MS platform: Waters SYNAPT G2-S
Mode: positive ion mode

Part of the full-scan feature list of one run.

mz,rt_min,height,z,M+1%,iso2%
486.484,8.93,4.4e2,-,-,-
685.176,8.94,8.0e2,-,-,-
686.174,8.94,6.5e2,-,-,-
761.181,8.94,4.7e2,-,-,-
760.189,8.95,7.3e2,-,-,-
906.225,8.95,5.5e2,-,-,-
835.201,8.96,4.6e2,-,-,-
337.085,8.96,7.1e2,-,-,-
948.246,8.96,4.0e2,-,-,-
93.000,8.96,7.7e2,-,-,-
364.177,8.96,3.9e2,-,-,-
238.019,8.96,3.8e2,-,-,-
834.208,8.97,7.1e2,-,-,-
906.216,8.97,8.3e2,-,-,-
269.104,8.97,4.0e2,-,-,-
833.211,8.98,6.4e2,-,-,-
251.017,8.98,5.7e2,-,-,-
445.080,8.98,4.3e2,-,-,-
610.157,8.99,6.6e2,-,-,-
980.233,9.00,4.5e2,-,-,-
982.232,9.01,4.2e2,-,-,-
334.325,9.01,4.1e2,-,-,-
305.295,9.01,4.1e2,-,-,-
295.124,9.01,4.0e2,-,-,-
237.054,9.02,8.5e2,-,-,-
337.080,9.02,4.6e2,-,-,-
178.055,9.02,4.3e2,-,-,-
316.237,9.02,4.0e2,-,-,-
909.221,9.02,3.9e2,-,-,-
71.049,9.02,8.2e2,-,-,-
336.992,9.02,5.4e2,-,-,-
281.145,9.02,4.9e2,-,-,-
132.016,9.02,4.7e2,-,-,-
687.172,9.02,4.4e2,-,-,-
233.079,9.02,4.3e2,-,-,-
354.157,9.03,6.8e2,-,-,-
873.229,9.03,4.0e2,-,-,-
133.029,9.03,7.3e2,-,-,-
262.055,9.03,6.1e2,-,-,-
908.221,9.03,5.5e2,-,-,-
298.168,9.04,5.0e2,-,-,-
107.015,9.04,3.8e2,-,-,-
875.231,9.05,3.6e2,-,-,-
81.070,9.05,4.8e2,-,-,-
161.048,9.06,4.8e2,-,-,-
980.224,9.06,4.1e2,-,-,-
761.186,9.07,4.8e2,1,30,-
139.999,9.07,5.9e2,-,-,-
447.115,9.07,5.8e2,-,-,-
265.042,9.07,5.8e2,-,-,-
118.000,9.07,4.4e2,-,-,-
515.517,9.07,3.8e2,-,-,-
113.004,9.08,7.7e2,-,-,-
759.199,9.08,5.6e2,-,-,-
240.261,9.08,4.0e2,-,-,-
324.184,9.08,7.7e2,-,-,-
217.044,9.08,5.6e2,-,-,-
295.121,9.08,4.8e2,-,-,-
252.030,9.08,3.7e2,-,-,-
384.249,9.08,4.3e2,-,-,-
317.079,9.08,4.3e2,-,-,-
445.075,9.09,4.0e2,-,-,-
832.208,9.09,7.3e2,1,58,-
341.209,9.09,5.5e2,-,-,-
536.144,9.09,3.9e2,-,-,-
237.058,9.09,4.9e2,-,-,-
337.086,9.10,7.5e2,-,-,-
334.327,9.10,6.1e2,-,-,-
262.053,9.11,6.1e2,-,-,-
136.012,9.12,3.8e2,-,-,-
103.020,9.12,8.5e2,-,-,-
252.028,9.12,4.5e2,-,-,-
471.073,9.13,4.4e2,-,-,-
344.267,9.13,3.6e2,-,-,-
237.051,9.15,5.8e2,-,-,-
251.017,9.18,3.6e2,-,-,-
367.224,9.18,4.6e2,-,-,-
981.241,9.18,4.2e2,-,-,-
173.059,9.18,5.0e2,-,-,-
907.207,9.18,4.3e2,-,-,-
982.232,9.18,3.7e2,-,-,-
269.108,9.19,6.8e2,-,-,-
909.220,9.19,4.4e2,-,-,-
337.082,9.19,5.8e2,-,-,-
219.008,9.19,4.1e2,-,-,-
250.071,9.20,6.3e2,-,-,-
341.212,9.21,7.4e2,-,-,-
336.992,9.21,6.7e2,-,-,-
907.221,9.21,6.5e2,-,-,-
136.009,9.21,4.2e2,-,-,-
255.028,9.21,4.0e2,-,-,-
906.208,9.21,4.4e2,-,-,-
163.038,9.22,5.6e2,-,-,-
182.187,9.22,4.4e2,-,-,-
136.012,9.22,5.0e2,-,-,-
176.070,9.22,4.5e2,-,-,-
427.063,9.23,8.1e2,-,-,-
233.239,9.23,4.9e2,-,-,-
284.323,9.23,4.2e2,-,-,-
417.050,9.24,4.9e2,-,-,-
471.074,9.24,4.3e2,-,-,-
372.297,9.25,4.2e2,-,-,-
907.212,9.25,5.3e2,-,-,-
147.044,9.25,4.4e2,-,-,-
611.159,9.25,4.1e2,-,-,-
233.077,9.25,4.0e2,-,-,-
429.107,9.25,3.9e2,-,-,-
832.193,9.25,8.6e2,-,-,-
834.199,9.25,6.5e2,-,-,-
136.011,9.25,4.1e2,-,-,-
276.279,9.25,3.9e2,-,-,-
338.164,9.25,3.8e2,-,-,-
760.187,9.26,8.4e2,-,-,-
514.514,9.26,7.4e2,-,-,-
190.198,9.26,4.3e2,-,-,-
486.485,9.26,4.2e2,-,-,-
104.999,9.26,7.9e2,-,-,-
341.209,9.26,6.0e2,-,-,-
263.051,9.26,4.1e2,-,-,-
255.027,9.26,4.0e2,-,-,-
62.990,9.26,3.7e2,-,-,-
536.142,9.26,3.7e2,-,-,-
237.049,9.27,3.9e2,-,-,-
324.186,9.30,6.9e2,1,20,-
250.074,9.30,4.5e2,-,-,-
948.246,9.30,4.4e2,-,-,-
134.024,9.30,3.7e2,-,-,-
980.238,9.30,4.5e2,-,-,-
982.229,9.30,4.0e2,1,52,-
687.173,9.30,4.9e2,-,-,-
417.051,9.30,4.3e2,-,-,-
237.054,9.31,6.9e2,-,-,-
514.518,9.31,6.4e2,-,-,-
262.054,9.31,5.6e2,-,-,-
281.144,9.31,5.2e2,-,-,-
364.176,9.31,4.7e2,-,-,-
367.223,9.31,3.9e2,-,-,-
376.952,9.31,3.7e2,-,-,-
139.999,9.32,5.5e2,-,-,-
253.025,9.32,4.8e2,-,-,-
313.028,9.32,5.7e2,-,-,-
150.025,9.34,3.9e2,-,-,-
463.088,9.35,3.8e2,-,-,-
686.172,9.38,7.2e2,-,-,-
486.485,9.38,4.3e2,-,-,-
147.045,9.39,4.8e2,-,-,-
295.122,9.39,4.1e2,-,-,-
759.179,9.39,4.9e2,-,-,-
176.070,9.39,4.5e2,-,-,-
107.015,9.39,4.3e2,-,-,-
134.025,9.39,3.7e2,-,-,-
233.239,9.40,4.4e2,-,-,-
278.712,9.40,4.2e2,-,-,-
833.202,9.40,7.5e2,-,-,-
338.162,9.40,4.6e2,-,-,-
874.231,9.40,3.6e2,-,-,-
761.195,9.40,4.4e2,-,-,-
800.215,9.40,3.7e2,-,-,-
906.218,9.41,8.6e2,1,63,-
252.027,9.41,4.8e2,-,-,-
427.066,9.41,6.1e2,-,-,-
536.142,9.42,4.3e2,-,-,-
947.243,9.43,4.4e2,-,-,-
237.059,9.43,4.1e2,-,-,-
761.184,9.43,5.7e2,1,31,-
687.171,9.44,4.4e2,-,-,-
238.019,9.47,4.9e2,-,-,-
313.027,9.47,4.0e2,-,-,-
834.201,9.48,7.4e2,-,-,-
514.517,9.48,4.8e2,-,-,-
158.994,9.48,4.1e2,-,-,-
427.068,9.49,4.7e2,-,-,-
536.145,9.49,4.7e2,-,-,-
161.046,9.52,5.4e2,-,-,-
982.230,9.52,3.8e2,-,-,-
611.157,9.52,5.6e2,-,-,-
321.752,9.52,3.9e2,-,-,-
832.215,9.52,3.7e2,-,-,-
686.172,9.53,8.2e2,-,-,-
87.092,9.53,3.7e2,-,-,-
463.089,9.54,4.0e2,-,-,-
980.230,9.54,3.7e2,1,91,-
278.712,9.54,3.6e2,-,-,-
455.105,9.54,6.4e2,-,-,-
980.241,9.54,4.1e2,-,-,-
295.122,9.55,3.8e2,-,-,-
93.000,9.56,7.9e2,-,-,-
427.065,9.57,6.3e2,-,-,-
611.163,9.57,3.7e2,-,-,-
214.248,9.57,4.1e2,-,-,-
447.115,9.57,5.3e2,-,-,-
367.224,9.57,5.2e2,-,-,-
238.148,9.57,4.2e2,-,-,-
536.150,9.57,4.0e2,-,-,-
907.213,9.58,4.9e2,-,-,-
300.230,9.58,3.8e2,-,-,-
982.229,9.58,4.0e2,-,-,-
354.154,9.61,5.9e2,-,-,-
334.326,9.61,5.3e2,-,-,-
486.483,9.61,4.8e2,-,-,-
